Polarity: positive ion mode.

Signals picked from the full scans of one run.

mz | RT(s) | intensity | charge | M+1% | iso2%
225.911 | 416 | 1.1e4 | 1 | 14 | -
215.092 | 416 | 5.2e3 | - | - | -
115.963 | 417 | 7.5e3 | 1 | 12 | -
217.104 | 417 | 6.4e3 | - | - | -
478.327 | 418 | 1.1e4 | 1 | 24 | -
185.114 | 418 | 6.7e3 | - | - | -
184.003 | 418 | 6.1e3 | - | - | -
125.084 | 418 | 7.6e3 | - | - | -
480.404 | 419 | 1.3e4 | 1 | 30 | -
627.532 | 419 | 6.1e3 | 1 | 43 | -
413.266 | 419 | 5.2e3 | - | - | -
387.204 | 420 | 6.2e3 | - | - | -
508.339 | 420 | 6.1e3 | 1 | 22 | -
477.225 | 420 | 3.6e4 | - | - | -
285.241 | 420 | 1.4e4 | 1 | 16 | -
628.380 | 420 | 5.4e3 | 1 | 31 | -
782.564 | 420 | 4.2e4 | 1 | 35 | 11
725.555 | 420 | 1.4e4 | 1 | 45 | -
808.577 | 420 | 1.4e4 | 1 | 46 | -
572.369 | 420 | 1.3e4 | - | - | -
448.288 | 420 | 1.2e4 | - | - | -
780.546 | 420 | 7.2e3 | 1 | 42 | -
411.761 | 420 | 5.7e3 | - | - | -
425.423 | 420 | 5.2e3 | - | - | -
727.563 | 420 | 5.1e3 | 1 | 40 | -
867.540 | 420 | 5.1e3 | 1 | 51 | -
338.344 | 421 | 8.5e3 | - | - | -
151.034 | 421 | 7.6e3 | - | - | -
566.275 | 421 | 2.3e4 | 1 | 30 | -
550.386 | 421 | 1.4e4 | 1 | 24 | -
529.252 | 421 | 7.7e3 | 2 | 53 | -
302.616 | 421 | 7.2e3 | - | - | -
403.233 | 421 | 5.0e3 | - | - | -
461.262 | 421 | 4.2e4 | 1 | 21 | -
493.312 | 421 | 3.9e4 | 2 | 33 | -
538.244 | 421 | 3.3e4 | 1 | 25 | 36
261.650 | 421 | 1.5e4 | - | - | -
520.772 | 421 | 1.1e4 | - | - | -
290.139 | 421 | 1.1e4 | - | - | -
512.282 | 421 | 9.2e3 | 2 | 68 | -
583.263 | 421 | 7.0e3 | 1 | 29 | -
271.980 | 421 | 6.1e3 | - | - | -
489.360 | 421 | 5.6e3 | - | - | -
940.529 | 421 | 5.4e3 | 1 | 45 | -
963.637 | 422 | 5.1e4 | 1 | 44 | 12
310.309 | 422 | 4.1e4 | 1 | 20 | -
504.533 | 422 | 3.2e4 | - | - | -
464.531 | 422 | 2.5e4 | - | - | -
483.999 | 422 | 2.0e4 | - | - | -
273.166 | 422 | 1.8e4 | - | - | -
985.610 | 422 | 1.7e4 | 1 | 53 | 27
518.255 | 422 | 1.5e4 | - | - | -
500.244 | 422 | 1.3e4 | - | - | -
421.270 | 422 | 9.8e3 | 1 | 26 | -
760.923 | 422 | 9.4e3 | 1 | 42 | -
252.649 | 422 | 8.0e3 | - | - | -
459.220 | 422 | 5.2e3 | - | - | -
370.367 | 422 | 5.5e3 | - | - | -
781.951 | 422 | 8.6e3 | 1 | 39 | -
514.333 | 423 | 2.5e4 | 2 | 64 | -
531.307 | 423 | 1.6e4 | 2 | 51 | -
541.295 | 423 | 1.1e4 | 2 | 51 | -
533.306 | 423 | 8.2e3 | 2 | 41 | -
500.801 | 423 | 6.1e3 | - | - | -
541.793 | 423 | 5.6e3 | 1 | 33 | -
177.958 | 423 | 4.9e3 | - | - | -
526.177 | 423 | 2.7e4 | - | - | -
303.193 | 423 | 7.5e3 | 2 | 49 | -
274.171 | 423 | 5.5e3 | - | - | -
627.470 | 423 | 3.1e4 | 1 | 30 | -
805.024 | 423 | 1.8e4 | 2 | 84 | -
530.376 | 423 | 1.5e4 | - | - | -
184.073 | 423 | 1.4e4 | - | - | -
311.162 | 423 | 8.7e3 | - | - | -
291.651 | 423 | 7.4e3 | - | - | -
283.661 | 423 | 6.6e3 | - | - | -
794.990 | 423 | 6.5e3 | 2 | 93 | -
442.390 | 423 | 6.0e3 | - | - | -
272.659 | 423 | 5.4e3 | - | - | -
312.160 | 423 | 4.8e3 | 2 | 29 | -
546.776 | 424 | 3.1e4 | - | - | -
290.663 | 424 | 3.1e4 | - | - | -
282.673 | 424 | 2.6e4 | - | - | -
552.330 | 424 | 1.7e4 | 2 | 43 | -
535.357 | 424 | 1.6e4 | 2 | 96 | -
294.189 | 424 | 1.5e4 | 2 | 46 | -
808.023 | 424 | 1.1e4 | 2 | 97 | -
554.336 | 424 | 1.1e4 | 2 | 69 | -
626.303 | 424 | 8.6e3 | 1 | 25 | 26
291.646 | 424 | 7.6e3 | - | - | -
839.521 | 424 | 6.2e3 | 2 | 114 | -
375.214 | 424 | 6.0e3 | - | - | -
797.033 | 424 | 5.0e3 | 2 | 92 | -
646.278 | 424 | 2.1e4 | 1 | 48 | -
554.331 | 424 | 1.2e4 | 2 | 63 | -
592.345 | 424 | 1.1e4 | 1 | 42 | -
291.169 | 424 | 9.5e3 | - | - | -
546.894 | 424 | 7.6e3 | - | - | -
512.415 | 424 | 6.0e3 | 1 | 24 | -
585.829 | 424 | 5.3e3 | - | - | -
631.327 | 424 | 2.9e4 | 1 | 23 | 5
323.639 | 424 | 1.7e4 | 2 | 29 | -
625.312 | 424 | 1.6e4 | - | - | -
614.337 | 424 | 9.1e3 | 1 | 28 | -
600.406 | 424 | 7.3e3 | 1 | 37 | -
332.629 | 424 | 7.2e3 | 2 | 42 | -
315.651 | 424 | 6.7e3 | 2 | 43 | -
630.304 | 424 | 6.0e3 | - | - | -
600.399 | 425 | 6.9e3 | 1 | 39 | -
735.412 | 425 | 5.7e3 | - | - | -
468.389 | 426 | 6.2e3 | 1 | 24 | -
429.319 | 426 | 5.7e3 | 1 | 24 | -
125.987 | 427 | 5.5e4 | 1 | 4 | -
214.917 | 427 | 9.0e3 | - | - | -
413.268 | 427 | 4.8e3 | - | - | -
142.979 | 427 | 1.1e4 | - | - | -
441.296 | 427 | 8.9e3 | - | - | -
475.281 | 427 | 6.3e3 | 1 | 23 | -
167.012 | 427 | 5.6e3 | - | - | -
385.290 | 427 | 5.5e3 | 1 | 27 | -
530.320 | 428 | 2.6e4 | 1 | 26 | -
367.319 | 428 | 1.1e4 | 1 | 26 | -
297.238 | 428 | 6.1e3 | - | - | -
273.646 | 428 | 1.3e4 | - | - | -
490.328 | 428 | 1.1e4 | - | - | -
503.244 | 428 | 7.4e3 | - | - | -
229.139 | 428 | 5.4e3 | - | - | -
425.266 | 428 | 5.2e4 | 1 | 23 | -
403.284 | 428 | 2.2e4 | 1 | 23 | -
413.220 | 428 | 1.2e4 | 1 | 27 | -
221.120 | 428 | 7.9e3 | 2 | 27 | -
311.257 | 429 | 1.6e4 | 1 | 21 | -
184.113 | 429 | 1.3e4 | 2 | 26 | -
237.219 | 429 | 1.2e4 | 1 | 20 | -
329.269 | 429 | 1.1e4 | 1 | 25 | -
344.260 | 429 | 8.3e3 | 1 | 17 | -
351.250 | 429 | 5.3e3 | - | - | -
294.673 | 429 | 3.8e4 | 2 | 32 | -
488.357 | 429 | 2.2e4 | - | - | -
550.623 | 429 | 1.7e4 | - | - | -
634.335 | 429 | 9.0e3 | 1 | 36 | -
450.308 | 429 | 5.6e3 | 1 | 32 | -
706.521 | 430 | 5.2e3 | - | - | -
134.117 | 430 | 4.8e3 | - | - | -
399.769 | 431 | 4.9e3 | - | - | -
341.178 | 432 | 4.6e4 | 1 | 17 | -
342.180 | 432 | 8.3e3 | - | - | -
359.150 | 432 | 1.2e4 | 1 | 25 | -
325.202 | 432 | 8.1e3 | - | - | -
347.196 | 432 | 5.0e3 | - | - | -
285.221 | 433 | 1.6e4 | 1 | 20 | -
267.210 | 433 | 5.8e3 | - | - | -
422.727 | 433 | 4.8e3 | - | - | -
725.553 | 433 | 2.8e4 | 1 | 39 | -
546.352 | 433 | 2.3e4 | 1 | 25 | -
808.578 | 433 | 2.1e4 | 1 | 42 | -
780.547 | 433 | 1.0e4 | 1 | 40 | -
727.567 | 433 | 9.0e3 | 1 | 36 | -
810.594 | 433 | 8.8e3 | 1 | 35 | 27
867.542 | 433 | 8.0e3 | 1 | 46 | -
388.391 | 433 | 7.8e3 | 1 | 24 | -
253.652 | 433 | 1.6e4 | 2 | 25 | -
751.391 | 433 | 1.2e4 | 1 | 45 | -
567.271 | 433 | 8.2e3 | - | - | -
300.288 | 433 | 6.9e3 | - | - | -
259.170 | 433 | 5.8e3 | - | - | -
467.827 | 433 | 4.9e4 | - | - | -
445.268 | 433 | 3.5e4 | 1 | 20 | 11
312.326 | 433 | 2.5e4 | 1 | 19 | -
969.593 | 433 | 2.4e4 | 1 | 43 | 25
253.649 | 433 | 1.8e4 | 2 | 23 | -
484.248 | 433 | 1.5e4 | - | - | -
931.649 | 433 | 1.5e4 | 1 | 49 | 23
392.291 | 433 | 1.4e4 | 1 | 22 | -
477.313 | 433 | 1.3e4 | 2 | 49 | -
502.260 | 433 | 1.0e4 | 1 | 20 | -
534.301 | 433 | 9.5e3 | - | - | -
261.643 | 433 | 8.3e3 | - | - | -
429.781 | 433 | 7.9e3 | 2 | 48 | -
469.111 | 433 | 6.7e3 | - | - | -
244.654 | 433 | 6.5e3 | - | - | -
987.563 | 433 | 6.3e3 | 1 | 50 | 66
705.582 | 433 | 5.7e3 | - | - | -
470.675 | 433 | 5.7e3 | - | - | -
471.831 | 433 | 5.5e3 | - | - | -
513.265 | 433 | 5.0e3 | 2 | 56 | -
265.670 | 433 | 4.8e3 | - | - | -
522.248 | 434 | 2.8e4 | 1 | 25 | 43
448.317 | 434 | 2.5e4 | - | - | -
488.538 | 434 | 2.5e4 | - | - | -
450.332 | 434 | 1.4e4 | 1 | 23 | -
337.274 | 434 | 1.3e4 | 1 | 21 | -
478.319 | 434 | 6.8e3 | 2 | 33 | -
423.287 | 434 | 6.7e3 | 1 | 23 | -
953.618 | 434 | 6.2e3 | 1 | 63 | 46
975.608 | 434 | 5.2e3 | 1 | 47 | -
263.237 | 434 | 9.6e3 | 1 | 18 | -
463.251 | 434 | 7.4e3 | - | - | -
283.141 | 434 | 6.0e3 | - | - | -
274.168 | 434 | 4.9e3 | - | - | -
